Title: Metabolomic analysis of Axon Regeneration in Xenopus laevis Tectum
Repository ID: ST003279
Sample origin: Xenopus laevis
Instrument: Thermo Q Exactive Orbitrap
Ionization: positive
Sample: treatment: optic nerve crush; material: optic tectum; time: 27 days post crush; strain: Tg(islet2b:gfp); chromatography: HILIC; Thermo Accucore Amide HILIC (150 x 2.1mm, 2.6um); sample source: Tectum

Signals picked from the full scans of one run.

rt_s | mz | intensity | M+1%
103 | 372.2583 | 1.1e5 | -
103 | 122.0965 | 1.0e5 | -
103 | 460.2681 | 1.0e5 | -
103 | 326.3776 | 1.0e5 | -
103 | 548.3626 | 1.0e5 | -
103 | 430.2427 | 1.0e5 | -
103 | 591.3496 | 1.0e5 | -
103 | 527.3104 | 1.0e5 | -
103 | 268.2113 | 1.0e5 | -
103 | 173.0782 | 1.0e5 | -
103 | 119.0855 | 1.0e5 | -
103 | 433.2036 | 9.9e4 | -
103 | 158.1538 | 9.8e4 | -
103 | 270.2786 | 9.8e4 | -
103 | 449.3477 | 9.8e4 | -
103 | 493.2035 | 9.7e4 | -
103 | 286.3099 | 9.6e4 | -
103 | 224.1753 | 9.5e4 | -
103 | 342.3360 | 9.4e4 | -
103 | 289.1406 | 9.3e4 | -
103 | 708.4877 | 9.2e4 | 36
103 | 114.1279 | 9.1e4 | -
103 | 188.1643 | 9.0e4 | -
103 | 493.3125 | 9.0e4 | -
103 | 330.1995 | 8.9e4 | -
103 | 123.0553 | 8.7e4 | -
103 | 150.1275 | 8.6e4 | -
103 | 526.4303 | 8.6e4 | -
103 | 729.4170 | 8.5e4 | 47
103 | 242.2838 | 8.5e4 | -
103 | 547.3595 | 8.4e4 | -
103 | 314.3047 | 8.3e4 | -
103 | 169.1697 | 8.3e4 | -
103 | 255.1562 | 8.2e4 | -
103 | 443.3334 | 8.2e4 | -
103 | 117.1024 | 8.2e4 | -
103 | 155.1540 | 8.2e4 | -
103 | 136.1120 | 8.2e4 | -
103 | 477.3426 | 8.1e4 | -
103 | 503.3336 | 8.0e4 | -
103 | 244.2267 | 8.0e4 | -
103 | 242.9251 | 8.0e4 | -
103 | 482.4042 | 8.0e4 | -
103 | 139.0501 | 7.8e4 | -
103 | 200.2370 | 7.8e4 | -
103 | 173.1071 | 7.6e4 | -
103 | 172.1693 | 7.6e4 | -
103 | 280.2994 | 7.6e4 | -
103 | 834.5771 | 7.5e4 | -
103 | 581.3648 | 7.3e4 | -
103 | 165.1385 | 7.2e4 | -
103 | 129.1386 | 7.2e4 | -
103 | 537.3386 | 7.1e4 | -
103 | 387.0865 | 7.1e4 | -
103 | 114.1045 | 7.1e4 | -
103 | 415.3022 | 7.1e4 | -
103 | 91.0545 | 7.0e4 | -
103 | 196.1442 | 7.0e4 | -
103 | 773.4436 | 7.0e4 | -
103 | 174.1486 | 7.0e4 | -
103 | 369.3832 | 6.9e4 | -
103 | 454.3728 | 6.8e4 | -
103 | 221.1856 | 6.8e4 | -
103 | 429.3178 | 6.8e4 | -
103 | 144.1382 | 6.8e4 | -
103 | 519.3284 | 6.7e4 | -
103 | 176.1391 | 6.7e4 | -
103 | 475.3023 | 6.6e4 | -
103 | 222.1696 | 6.5e4 | -
103 | 473.2637 | 6.5e4 | -
103 | 449.2864 | 6.4e4 | -
103 | 158.9639 | 6.4e4 | -
103 | 90.9771 | 6.4e4 | -
103 | 186.1850 | 6.3e4 | -
103 | 438.3780 | 6.2e4 | -
103 | 272.2943 | 6.2e4 | -
103 | 303.1408 | 6.1e4 | -
103 | 143.1178 | 6.1e4 | -
103 | 374.2615 | 6.1e4 | -
103 | 570.4201 | 6.1e4 | -
103 | 318.2915 | 6.1e4 | -
103 | 376.3566 | 6.1e4 | -
103 | 230.2474 | 6.0e4 | -
103 | 362.3047 | 6.0e4 | -
103 | 108.0810 | 6.0e4 | -
103 | 157.1697 | 5.9e4 | -
103 | 434.3117 | 5.9e4 | -
103 | 302.2836 | 5.8e4 | -
103 | 487.3596 | 5.8e4 | -
103 | 591.3858 | 5.8e4 | -
103 | 428.2483 | 5.8e4 | -
103 | 498.3987 | 5.7e4 | -
103 | 465.2603 | 5.6e4 | -
103 | 283.1745 | 5.6e4 | -
103 | 483.1644 | 5.6e4 | -
103 | 533.3439 | 5.5e4 | -
103 | 830.5453 | 5.5e4 | -
103 | 342.2116 | 5.5e4 | -
103 | 394.3520 | 5.4e4 | -
103 | 752.5136 | 5.4e4 | -
103 | 405.0526 | 5.3e4 | -
103 | 468.3885 | 5.3e4 | -
103 | 319.1147 | 5.3e4 | -
103 | 899.5325 | 5.3e4 | -
103 | 468.4402 | 5.2e4 | -
103 | 197.1646 | 5.2e4 | -
103 | 410.3468 | 5.2e4 | -
103 | 570.4562 | 5.2e4 | -
103 | 707.4534 | 5.1e4 | -
103 | 202.1799 | 5.1e4 | -
103 | 878.6031 | 5.0e4 | -
103 | 176.1432 | 5.0e4 | -
103 | 120.0809 | 5.0e4 | -
103 | 751.4590 | 4.9e4 | -
103 | 632.3838 | 4.9e4 | -
109 | 95.0607 | 2.1e5 | -
110 | 97.0764 | 3.4e5 | -
110 | 87.1002 | 1.7e5 | -
110 | 81.0452 | 1.1e5 | -
110 | 123.0791 | 1.1e5 | -
110 | 103.0950 | 1.1e5 | -
110 | 85.0765 | 9.7e4 | -
110 | 89.1158 | 7.3e4 | -
110 | 108.0810 | 5.9e4 | -
110 | 94.0655 | 5.2e4 | -
110 | 104.1043 | 4.9e4 | -
116 | 581.2553 | 4.7e5 | 32
116 | 228.2316 | 4.6e5 | 17
116 | 346.3094 | 4.3e5 | -
116 | 256.2991 | 4.2e5 | 18
116 | 324.1502 | 4.2e5 | -
116 | 133.0758 | 4.0e5 | -
116 | 352.1813 | 4.0e5 | 26
116 | 277.1040 | 3.9e5 | -
116 | 146.9799 | 3.9e5 | -
116 | 358.2267 | 3.8e5 | 24
116 | 521.2554 | 3.7e5 | 25
116 | 256.1747 | 3.7e5 | -
116 | 203.1750 | 3.6e5 | -
116 | 277.1133 | 3.5e5 | -
116 | 516.3003 | 3.4e5 | -
116 | 118.1226 | 3.4e5 | -
116 | 141.1383 | 3.3e5 | -
116 | 141.1019 | 3.1e5 | -
116 | 391.1921 | 3.1e5 | -
116 | 215.1248 | 2.9e5 | -
116 | 116.1070 | 2.9e5 | -
116 | 153.1382 | 2.9e5 | -
116 | 532.3827 | 2.8e5 | 36
116 | 313.1975 | 2.8e5 | -
116 | 421.3161 | 2.7e5 | 21
116 | 182.1284 | 2.7e5 | -
116 | 180.0585 | 2.6e5 | -
116 | 537.2293 | 2.5e5 | 29
116 | 233.0780 | 2.5e5 | -
116 | 488.3569 | 2.4e5 | 25
116 | 284.2058 | 2.3e5 | -
116 | 282.1903 | 2.2e5 | -
116 | 303.1195 | 2.2e5 | -
116 | 240.1798 | 2.2e5 | -
116 | 169.1331 | 2.1e5 | -
116 | 296.2940 | 2.1e5 | -
116 | 300.2888 | 2.1e5 | -
116 | 331.2080 | 2.1e5 | -
116 | 182.1899 | 2.1e5 | -
116 | 592.3884 | 2.0e5 | -
116 | 348.3251 | 2.0e5 | -
116 | 460.3102 | 1.9e5 | -
116 | 196.2055 | 1.9e5 | -
116 | 156.0417 | 1.9e5 | -
116 | 504.3363 | 1.9e5 | -
116 | 371.0912 | 1.8e5 | 28
116 | 658.4716 | 1.8e5 | 33
116 | 460.2676 | 1.8e5 | -
116 | 195.1222 | 1.8e5 | -
116 | 186.1484 | 1.8e5 | -
116 | 251.1846 | 1.7e5 | -
116 | 212.1487 | 1.7e5 | -
116 | 328.2319 | 1.7e5 | -
116 | 449.3473 | 1.7e5 | -
116 | 477.2292 | 1.7e5 | -
116 | 193.1331 | 1.7e5 | -
116 | 479.3579 | 1.6e5 | -
116 | 129.1021 | 1.6e5 | -
116 | 308.2422 | 1.6e5 | -
116 | 472.2740 | 1.6e5 | -
116 | 635.3751 | 1.6e5 | -
116 | 374.3405 | 1.6e5 | -
116 | 119.1179 | 1.6e5 | -
116 | 140.0678 | 1.6e5 | -
116 | 509.2860 | 1.6e5 | -
116 | 312.2887 | 1.5e5 | -
116 | 614.4453 | 1.5e5 | -
116 | 268.2110 | 1.5e5 | -
116 | 132.0030 | 1.4e5 | -
116 | 288.2888 | 1.4e5 | -
116 | 527.3101 | 1.4e5 | -
116 | 312.3615 | 1.4e5 | -
116 | 226.9508 | 1.4e5 | -
116 | 416.2841 | 1.4e5 | -
116 | 577.4123 | 1.4e5 | -
116 | 239.1481 | 1.4e5 | -
116 | 255.1559 | 1.4e5 | -
116 | 342.1008 | 1.4e5 | -
116 | 298.3459 | 1.3e5 | -
116 | 158.1535 | 1.3e5 | -
116 | 173.0780 | 1.3e5 | -
116 | 344.2111 | 1.3e5 | -
116 | 372.2580 | 1.3e5 | -
116 | 127.1228 | 1.3e5 | -
116 | 67.5975 | 1.2e5 | -
116 | 314.3044 | 1.2e5 | -
116 | 537.3381 | 1.2e5 | -
116 | 220.0898 | 1.2e5 | -
116 | 222.1694 | 1.2e5 | -
116 | 526.4298 | 1.2e5 | -
116 | 493.2031 | 1.1e5 | -
116 | 224.1750 | 1.1e5 | -
116 | 286.3095 | 1.1e5 | -
116 | 473.2633 | 1.1e5 | -
116 | 438.3776 | 1.1e5 | -
116 | 160.1328 | 1.1e5 | -
116 | 791.5529 | 1.1e5 | -
116 | 326.2163 | 1.0e5 | -
116 | 330.2264 | 1.0e5 | -
116 | 477.3423 | 1.0e5 | -
116 | 430.2423 | 1.0e5 | -
116 | 570.4557 | 1.0e5 | -
116 | 405.0520 | 1.0e5 | -
116 | 228.2680 | 1.0e5 | -
116 | 310.2213 | 1.0e5 | -
116 | 369.3828 | 1.0e5 | -
116 | 221.1853 | 9.6e4 | -
116 | 449.2860 | 9.6e4 | -
116 | 444.3304 | 9.5e4 | -
116 | 250.2005 | 9.5e4 | -
116 | 303.1406 | 9.5e4 | -
116 | 387.0860 | 9.4e4 | -
116 | 588.3570 | 9.3e4 | -
116 | 587.2940 | 9.2e4 | -
116 | 653.4249 | 9.0e4 | -
116 | 280.2991 | 8.9e4 | -
116 | 707.4529 | 8.8e4 | -
116 | 571.3184 | 8.8e4 | -
116 | 122.0963 | 8.7e4 | -
116 | 270.3146 | 8.7e4 | -
116 | 570.4193 | 8.6e4 | -
116 | 703.5008 | 8.4e4 | -
116 | 150.1274 | 8.4e4 | -
116 | 708.5090 | 8.4e4 | -
116 | 498.3984 | 8.3e4 | -
116 | 202.1796 | 8.3e4 | -
116 | 556.4404 | 7.9e4 | -
116 | 330.1990 | 7.7e4 | -
116 | 415.3018 | 7.7e4 | -
116 | 114.1044 | 7.7e4 | -
116 | 117.1022 | 7.6e4 | -
116 | 186.1848 | 7.5e4 | -
116 | 487.3592 | 7.5e4 | -
116 | 424.3619 | 7.5e4 | -
116 | 165.1383 | 7.4e4 | -
116 | 730.4201 | 7.3e4 | -
116 | 123.0552 | 7.2e4 | -
116 | 495.0891 | 7.2e4 | -
116 | 169.1695 | 7.2e4 | -
116 | 484.3828 | 7.1e4 | -
116 | 363.1404 | 7.1e4 | -
116 | 242.2835 | 7.0e4 | -
116 | 342.2111 | 6.9e4 | -
116 | 663.4267 | 6.8e4 | -
116 | 694.4099 | 6.6e4 | -
116 | 386.2372 | 6.5e4 | -
116 | 129.1385 | 6.4e4 | -
116 | 179.0634 | 6.3e4 | -
116 | 459.3068 | 6.3e4 | -
116 | 157.1696 | 6.2e4 | -
116 | 410.3463 | 6.2e4 | -
116 | 242.9248 | 6.2e4 | -
116 | 399.3068 | 6.1e4 | -
116 | 369.4274 | 6.1e4 | -
116 | 440.3568 | 6.0e4 | -
116 | 542.4245 | 6.0e4 | -
116 | 675.4381 | 5.9e4 | 92
116 | 336.2734 | 5.9e4 | -
116 | 197.1643 | 5.7e4 | -
116 | 642.4764 | 5.7e4 | -
116 | 600.4663 | 5.7e4 | -
116 | 474.2897 | 5.6e4 | -
116 | 428.2479 | 5.5e4 | -
116 | 374.2614 | 5.5e4 | -
116 | 451.1924 | 5.5e4 | -
116 | 172.1692 | 5.4e4 | -
116 | 531.3852 | 5.4e4 | -
116 | 143.1176 | 5.3e4 | -
116 | 148.9931 | 5.3e4 | -
116 | 230.2472 | 5.2e4 | -
116 | 210.1330 | 5.1e4 | -
116 | 817.4683 | 5.1e4 | -
116 | 302.2835 | 5.1e4 | -
116 | 294.9381 | 5.0e4 | -
118 | 632.3835 | 1.0e5 | -
119 | 736.4302 | 4.4e5 | 29
119 | 693.4076 | 4.0e5 | -
119 | 548.3623 | 2.0e5 | 22
119 | 389.1765 | 2.0e5 | -
119 | 349.2126 | 1.9e5 | -
119 | 587.2837 | 1.7e5 | -
119 | 636.4144 | 1.6e5 | -
119 | 330.3104 | 1.6e5 | -
119 | 414.2141 | 1.3e5 | -
119 | 440.4085 | 1.3e5 | -
119 | 654.4149 | 1.3e5 | -
119 | 244.2265 | 1.2e5 | -
119 | 650.3838 | 1.0e5 | -
119 | 375.1609 | 1.0e5 | -
119 | 796.5389 | 9.2e4 | -
119 | 720.4351 | 8.9e4 | -
119 | 325.1535 | 8.5e4 | -
119 | 676.4089 | 8.1e4 | -
119 | 392.1954 | 7.9e4 | -
119 | 459.3278 | 7.7e4 | -
119 | 721.5043 | 6.9e4 | -
119 | 669.4162 | 6.8e4 | -
119 | 115.1230 | 6.7e4 | -
119 | 173.1069 | 6.3e4 | -
119 | 403.1921 | 6.2e4 | -
119 | 465.2599 | 5.9e4 | -
119 | 693.4355 | 5.6e4 | -
119 | 72.0413 | 5.6e4 | -
119 | 649.4094 | 5.2e4 | -
119 | 434.3113 | 5.0e4 | -
121 | 570.3160 | 4.3e5 | -
121 | 139.1226 | 4.3e5 | -
121 | 100.1123 | 4.1e5 | -
121 | 597.3381 | 3.9e5 | 31
121 | 757.3596 | 3.7e5 | 23
121 | 641.3643 | 3.5e5 | 30
121 | 620.4349 | 3.4e5 | 34
121 | 576.4088 | 3.4e5 | -
121 | 685.3903 | 3.0e5 | 32
121 | 553.3121 | 3.0e5 | 32
121 | 87.0921 | 2.8e5 | -
121 | 664.4609 | 2.7e5 | 39
121 | 679.4011 | 2.7e5 | 31
121 | 85.0764 | 2.6e5 | -
121 | 81.0452 | 2.4e5 | -
121 | 123.0790 | 2.3e5 | -
121 | 767.4532 | 2.3e5 | 52
121 | 723.4271 | 2.3e5 | 38
121 | 702.4978 | 2.2e5 | -
121 | 368.4239 | 2.1e5 | -
121 | 264.0915 | 1.9e5 | -
121 | 741.3854 | 1.9e5 | 32
121 | 708.4870 | 1.9e5 | 46
121 | 388.3925 | 1.9e5 | -
121 | 729.4166 | 1.8e5 | -
121 | 790.5499 | 1.8e5 | -
121 | 108.0809 | 1.7e5 | -
121 | 393.2848 | 1.7e5 | -
121 | 394.2116 | 1.6e5 | -
121 | 746.5236 | 1.5e5 | 36
121 | 493.3121 | 1.5e5 | -
121 | 855.5055 | 1.5e5 | 41
121 | 94.0655 | 1.5e5 | -
121 | 342.3357 | 1.4e5 | -
121 | 811.4795 | 1.4e5 | 55
121 | 200.1655 | 1.4e5 | -
121 | 591.3490 | 1.3e5 | -
121 | 443.3330 | 1.3e5 | -
121 | 101.1076 | 1.3e5 | -
121 | 455.2064 | 1.3e5 | -
121 | 478.3105 | 1.3e5 | -
121 | 625.3904 | 1.2e5 | -
121 | 773.4427 | 1.2e5 | -
121 | 483.1641 | 1.2e5 | -
121 | 752.5130 | 1.2e5 | 19
121 | 147.1205 | 1.2e5 | -
121 | 314.3044 | 1.2e5 | -
121 | 319.1143 | 1.2e5 | -
121 | 155.1441 | 1.2e5 | -
121 | 155.1539 | 1.2e5 | -
121 | 581.3642 | 1.2e5 | -
121 | 99.0920 | 1.1e5 | -
121 | 482.4036 | 1.1e5 | -
121 | 398.2402 | 1.1e5 | -
121 | 340.3927 | 1.1e5 | -
121 | 306.1594 | 1.1e5 | -
121 | 318.2782 | 1.1e5 | -
121 | 503.3330 | 1.1e5 | -
121 | 326.3772 | 1.1e5 | -
121 | 214.1811 | 1.1e5 | -
121 | 188.1640 | 1.1e5 | -
121 | 547.3588 | 1.0e5 | -
121 | 114.1277 | 9.8e4 | -
121 | 69.9229 | 9.7e4 | -
121 | 270.2783 | 9.6e4 | -
121 | 774.5552 | 9.4e4 | -
121 | 429.3174 | 9.2e4 | -
121 | 489.3173 | 9.2e4 | -
121 | 289.1402 | 9.1e4 | -
